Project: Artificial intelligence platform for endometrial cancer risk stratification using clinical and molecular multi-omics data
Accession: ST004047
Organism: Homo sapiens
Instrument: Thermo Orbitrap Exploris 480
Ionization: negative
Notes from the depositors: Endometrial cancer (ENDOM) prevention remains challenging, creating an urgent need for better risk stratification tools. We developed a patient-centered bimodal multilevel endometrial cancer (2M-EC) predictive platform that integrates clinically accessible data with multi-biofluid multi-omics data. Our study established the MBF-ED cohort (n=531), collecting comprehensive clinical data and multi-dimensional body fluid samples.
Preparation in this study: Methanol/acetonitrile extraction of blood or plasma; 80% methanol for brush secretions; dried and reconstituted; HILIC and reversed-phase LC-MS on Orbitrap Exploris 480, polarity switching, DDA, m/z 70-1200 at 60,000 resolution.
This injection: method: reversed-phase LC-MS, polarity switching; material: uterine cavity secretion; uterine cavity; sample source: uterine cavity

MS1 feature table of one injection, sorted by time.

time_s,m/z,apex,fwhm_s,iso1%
381,105.071,6.0e5,3,-
381,217.048,6.0e5,3,-
381,353.233,5.5e5,5,-
381,459.323,5.2e5,3,31
382,225.150,3.2e6,4,13
382,324.179,2.7e6,4,15
382,553.294,1.2e6,3,50
382,373.141,9.6e5,4,-
382,403.260,8.5e5,2,-
382,629.225,7.9e5,5,38
382,224.166,7.7e5,4,-
382,328.250,6.3e5,5,-
382,241.144,6.0e5,5,-
382,181.160,5.5e5,3,-
382,386.212,4.7e6,5,21
382,226.181,4.3e6,4,16
382,286.202,3.9e6,4,21
382,289.169,3.0e6,4,17
382,316.188,2.6e6,5,19
382,313.213,2.5e6,4,17
382,431.229,7.8e5,4,-
382,253.192,7.1e5,3,-
382,299.197,6.9e5,4,-
382,272.187,5.5e5,3,-
382,249.112,5.2e5,8,-
383,326.234,1.4e6,5,20
383,201.150,6.6e5,4,-
384,491.741,1.2e6,5,54
384,385.169,1.1e6,5,25
384,419.258,7.0e5,4,21
384,323.234,6.8e5,5,-
384,166.051,1.1e6,5,-
384,296.187,6.6e5,4,-
384,249.070,5.7e5,5,-
385,522.190,1.4e6,4,33
385,283.134,5.7e5,5,-
386,121.029,3.9e6,14,-
386,96.960,2.0e6,6,-
386,253.135,1.2e6,5,-
386,96.970,1.2e6,86,-
386,183.139,9.5e5,4,-
386,211.076,8.3e5,4,-
386,357.221,8.0e5,7,-
386,173.118,6.6e5,4,-
386,438.138,5.3e6,4,22
386,437.055,1.4e6,5,21
386,411.119,1.4e6,3,24
386,517.167,1.3e6,3,32
386,421.148,8.3e5,4,27
386,729.310,7.7e5,3,-
387,383.162,1.1e6,7,24
387,673.186,9.3e5,5,42
388,213.150,1.3e6,4,15
388,267.114,1.0e6,4,17
388,679.261,6.7e5,5,42
389,302.661,8.1e5,5,33
389,468.308,5.4e5,3,-
390,358.148,1.5e6,3,11
390,197.118,1.3e6,3,-
390,188.111,1.3e6,5,-
390,351.218,5.4e6,3,22
390,355.174,5.3e6,3,19
390,315.197,3.5e6,3,23
390,333.207,3.5e6,3,21
390,167.144,1.5e6,4,-
390,271.207,1.4e6,3,17
390,433.221,1.1e6,3,31
390,271.192,9.0e5,4,-
390,189.128,8.3e5,4,-
390,341.158,7.6e5,3,-
390,331.129,7.5e5,3,-
390,215.129,6.6e5,4,-
390,437.177,5.7e5,3,-
390,233.118,5.6e5,5,-
390,436.196,5.3e5,3,-
391,96.960,1.9e6,7,-
391,246.075,1.6e6,7,26
391,435.237,1.2e6,3,20
391,199.134,1.2e6,5,-
391,269.118,9.5e5,4,26
391,309.207,7.0e5,3,-
391,343.155,5.9e5,4,-
392,92.928,9.8e5,5,-
392,116.972,9.3e5,11,-
392,94.925,7.4e5,5,-
394,222.077,7.1e5,4,-
394,267.114,1.1e6,4,-
394,187.134,6.5e5,4,-
395,263.628,1.7e6,7,32
396,301.203,1.8e6,3,20
396,185.118,9.2e5,4,-
396,329.062,9.1e5,5,-
396,412.210,6.4e5,4,-
396,530.309,5.4e5,3,-
396,217.085,5.3e6,3,17
396,545.138,3.0e6,3,27
396,465.249,2.5e6,5,31
396,501.174,2.5e6,3,28
396,523.156,2.3e6,3,32
396,346.052,1.8e6,5,-
396,319.033,1.7e6,3,-
396,297.051,1.4e6,3,-
396,425.080,1.4e6,5,29
396,277.048,8.4e5,3,-
396,221.082,6.6e5,3,-
396,321.030,6.3e5,3,-
397,324.070,3.0e6,4,16
397,151.113,2.3e6,3,-
397,587.214,2.0e6,4,37
397,176.144,1.9e6,3,-
397,96.960,1.8e6,9,-
397,283.134,1.3e6,4,-
397,298.166,1.2e6,3,-
397,453.168,6.5e5,7,-
397,359.051,6.2e5,4,-
397,609.196,5.5e5,3,-
397,166.051,5.1e5,3,-
398,167.144,2.7e6,4,-
398,513.208,1.8e6,3,-
398,535.190,1.5e6,3,-
398,271.191,1.3e6,3,-
398,74.025,1.1e6,35,-
398,314.122,7.6e5,5,-
398,503.260,5.5e5,3,-
398,415.216,5.5e5,3,-
398,219.102,5.2e5,3,-
398,121.029,3.8e6,9,-
398,141.092,3.1e6,5,-
398,333.129,1.9e6,4,-
398,241.144,1.6e6,4,15
398,418.201,1.1e6,3,-
398,383.244,1.1e6,4,-
398,671.380,9.7e5,3,-
398,197.155,9.4e5,5,-
398,336.104,8.8e5,4,-
398,309.085,7.6e5,3,-
398,267.101,7.0e5,3,-
398,415.132,6.0e5,3,-
398,177.092,5.8e5,6,-
398,525.241,5.3e5,3,-
399,253.144,4.3e6,4,18
399,511.291,2.4e6,4,28
399,223.134,1.8e6,4,17
399,103.040,1.1e6,127,-
399,647.235,5.3e5,6,-
399,335.148,5.2e5,3,-
399,645.256,5.1e5,9,52
400,221.118,1.8e6,3,-
400,165.021,1.1e6,5,-
400,539.250,6.1e5,4,-
400,497.275,5.2e5,6,-
400,115.076,2.7e6,9,-
400,613.359,2.4e6,4,39
400,476.183,9.6e5,9,31
400,192.031,5.7e5,5,-
401,309.156,3.2e6,5,15
401,256.192,1.1e6,3,-
401,210.150,7.0e5,3,-
402,601.328,1.9e6,12,34
402,253.135,1.8e6,4,16
402,70.139,1.6e6,5,-
402,337.156,1.3e6,3,20
402,287.072,9.7e5,5,-
402,292.080,9.2e5,5,-
402,294.072,8.2e5,5,-
402,565.302,7.6e5,8,31
402,373.101,7.6e5,5,-
402,70.250,5.6e5,4,-
402,92.928,1.7e6,6,-
402,267.053,1.3e6,4,-
402,94.925,1.1e6,7,-
402,124.007,1.0e6,5,-
402,297.047,9.6e5,3,-
402,119.947,8.8e5,22,-
402,735.226,8.2e5,5,37
402,351.145,6.7e5,4,-
402,295.109,6.5e5,4,-
402,357.276,5.5e5,3,-
402,344.998,5.4e5,84,-
402,277.082,5.1e5,5,-
403,173.118,9.9e5,4,-
403,395.083,8.6e5,5,-
403,231.103,5.9e5,3,-
403,277.181,5.2e5,4,-
403,321.171,5.2e5,5,-
404,89.024,3.5e6,27,-
404,449.162,3.5e6,5,24
404,452.136,3.0e6,5,22
404,329.233,1.6e6,11,23
404,315.181,1.3e6,3,21
404,425.117,7.8e5,4,-
404,397.168,7.3e5,5,-
404,335.124,5.8e5,4,-
404,262.620,5.7e5,7,-
404,422.328,3.0e6,5,26
404,215.165,1.6e6,4,14
404,193.087,1.5e6,3,-
404,435.146,5.4e5,4,-
405,83.025,3.3e6,19,-
405,240.078,2.6e6,6,17
405,198.150,8.4e5,9,-
406,464.302,2.9e6,5,29
406,179.108,6.2e5,3,-
406,434.266,2.9e6,3,27
406,96.960,2.0e6,7,-
406,410.221,1.4e6,3,-
406,437.240,1.3e6,3,28
406,116.921,9.5e5,33,-
406,385.238,9.4e5,3,-
406,420.251,8.3e5,3,-
406,361.217,5.3e5,3,-
407,83.025,3.6e6,19,-
407,185.118,3.5e6,4,9
407,101.934,1.7e6,55,-
407,312.254,1.5e6,5,27
407,372.275,1.0e6,10,25
407,569.241,9.8e5,6,40
407,627.374,7.3e5,5,49
407,330.265,6.4e5,4,-
407,234.117,6.2e5,4,-
407,390.286,5.8e5,3,-
408,240.059,2.9e6,4,12
408,244.908,1.4e6,5,-
408,311.666,1.4e6,8,23
408,246.905,1.2e6,4,-
408,397.205,1.0e6,5,24
408,191.108,1.0e6,5,-
408,311.186,7.6e5,4,20
408,225.025,5.0e6,4,-
408,497.276,2.4e6,3,32
408,427.216,2.4e6,5,26
408,241.056,2.3e6,4,-
408,383.244,1.4e6,4,-
408,499.292,1.3e6,3,29
408,225.059,9.8e5,7,26
408,252.114,7.5e5,3,-
408,253.111,6.8e5,3,-
408,233.103,6.8e5,4,-
409,177.092,7.4e5,3,-
409,232.059,5.8e5,9,-
410,244.138,1.6e6,9,16
410,371.190,1.4e6,4,22
410,326.141,9.4e5,9,-
410,567.317,8.1e5,5,37
410,220.941,7.8e5,5,-
410,287.186,7.7e5,3,-
410,337.142,2.1e6,4,17
410,169.066,2.1e6,4,16
410,349.123,1.6e6,5,18
410,323.223,6.7e5,4,-
411,319.111,4.3e6,6,19
412,96.960,1.7e6,3,-
412,280.062,1.3e6,3,15
412,230.062,1.2e6,9,21
412,597.235,1.0e6,3,39
412,213.150,7.3e5,5,-
412,538.423,8.9e5,4,38
412,325.202,7.8e5,5,-
412,451.177,5.8e5,4,28
413,265.144,1.3e6,5,21
413,269.137,1.2e6,4,-
414,247.095,1.4e6,5,-
414,652.344,9.9e5,6,32
414,121.102,9.2e5,3,-
414,272.112,6.5e5,3,-
414,271.228,6.3e5,6,-
414,183.139,1.2e6,3,-
415,223.170,1.9e6,4,14
415,141.092,9.4e5,4,-
415,445.187,5.4e5,5,-
416,238.078,4.6e6,9,27
416,155.027,2.7e6,3,9
416,193.123,1.7e6,4,13
416,514.284,6.3e5,4,37
416,291.088,4.2e6,4,10
416,96.960,3.5e6,4,-
416,163.076,2.6e6,4,14
416,79.958,9.5e5,4,-
416,95.953,7.9e5,3,-
416,251.165,6.8e5,5,-
416,373.091,6.1e5,3,-
416,422.230,5.2e5,4,-
417,243.160,4.7e6,4,15
417,627.375,2.1e6,5,37
417,545.204,1.9e6,5,37
417,441.160,1.5e6,3,-
417,277.181,1.3e6,4,21
417,225.070,1.1e6,6,37
417,443.197,8.7e5,3,31
417,267.044,8.0e5,4,-
417,277.073,6.6e5,4,-
417,473.218,6.4e5,4,-
417,225.150,6.4e5,5,-
417,252.087,6.1e5,5,-
417,208.098,5.2e5,4,-
418,309.171,2.1e6,4,21
418,383.176,7.7e5,3,-
418,96.960,3.6e6,7,-
418,121.030,3.4e6,5,-
418,154.064,2.4e6,3,-
418,272.093,1.9e6,4,-
418,389.270,7.9e5,3,-
418,333.207,7.7e5,8,-
418,223.134,6.9e5,5,-
418,293.137,6.0e5,3,-
418,245.067,5.3e5,5,-
419,270.207,5.6e6,3,14
419,253.108,6.5e5,5,-
419,490.216,6.0e5,3,-
420,495.296,1.3e6,4,-
420,225.111,1.0e6,3,-
420,255.160,5.5e6,4,14
420,199.170,2.4e6,4,14
420,277.142,7.9e5,4,-
420,213.150,7.7e5,4,-
420,473.289,6.9e5,4,32
420,224.166,5.2e5,3,-
421,213.067,9.0e5,4,-
421,349.166,8.3e5,4,-
421,427.216,8.2e5,5,-
421,199.134,6.2e5,6,-
422,207.139,5.8e6,4,13
422,267.114,2.6e6,4,17
422,528.177,7.3e5,5,-
423,121.029,3.4e6,5,-
423,255.079,7.3e5,3,-
423,466.257,6.6e5,5,-
423,655.240,5.2e5,9,-
424,195.139,4.4e6,4,13
424,149.061,3.7e6,8,14
424,239.129,3.4e6,3,14
424,829.609,1.1e6,4,52
424,429.192,9.0e5,5,-
424,443.156,8.0e5,9,-
424,183.081,7.1e5,4,-
424,229.181,5.3e5,4,-
424,209.155,5.2e5,7,-
424,328.167,4.1e6,3,18
424,525.249,3.5e6,4,36
424,665.522,3.3e6,3,33
424,451.177,3.2e6,4,23
424,75.835,2.8e6,3,-
424,286.145,2.3e6,3,19
424,454.152,2.0e6,5,21
424,309.171,1.7e6,5,17
424,989.697,1.4e6,3,63
424,200.012,1.3e6,3,-
424,75.947,9.3e5,4,-
424,75.505,8.8e5,3,-
424,191.108,8.5e5,6,-
424,155.108,8.3e5,5,-
424,285.161,8.1e5,3,-
424,427.133,6.4e5,4,-
424,737.452,5.9e5,3,-
424,72.833,5.6e5,4,-
425,581.240,5.6e6,5,33
425,127.001,1.4e6,99,-
425,163.076,1.1e6,4,-
425,603.222,1.1e6,5,45
425,537.250,9.5e5,4,30
425,267.160,6.1e5,10,-
426,121.029,3.4e6,5,-
426,387.254,5.3e5,3,-
426,459.203,6.9e5,3,-
426,267.197,5.6e5,5,-
427,177.092,4.1e6,4,11
427,395.244,2.5e6,3,21
427,445.296,2.3e6,4,27
427,351.218,1.0e6,5,-
427,763.632,8.6e5,3,-
427,253.144,6.1e5,5,-
427,197.097,5.1e5,3,-
428,309.205,4.4e6,3,-
428,277.181,4.3e6,4,18
428,228.085,2.3e6,3,-
428,211.095,2.2e6,3,-
428,557.312,1.6e6,3,-
428,201.066,9.9e5,3,-
428,263.165,9.3e5,5,-
428,391.208,9.0e5,2,-
428,307.114,9.0e5,4,-
428,389.117,7.5e5,5,-
428,249.111,5.5e5,8,-
428,201.150,5.1e5,4,-
428,83.025,3.7e6,11,-
428,193.160,3.6e6,4,13
428,528.178,3.0e6,3,29
428,249.186,2.5e6,4,21
428,378.153,2.3e6,3,19
428,192.116,1.0e6,4,-
428,459.273,8.8e5,3,-
428,193.123,5.7e5,3,-
429,187.134,4.3e6,3,8
429,221.103,3.9e6,4,-
429,399.221,3.6e6,7,24
429,220.147,2.8e6,4,-
429,375.179,2.2e6,4,24
429,583.432,5.4e5,3,-
430,393.149,5.4e5,4,-
430,235.134,2.2e6,3,15
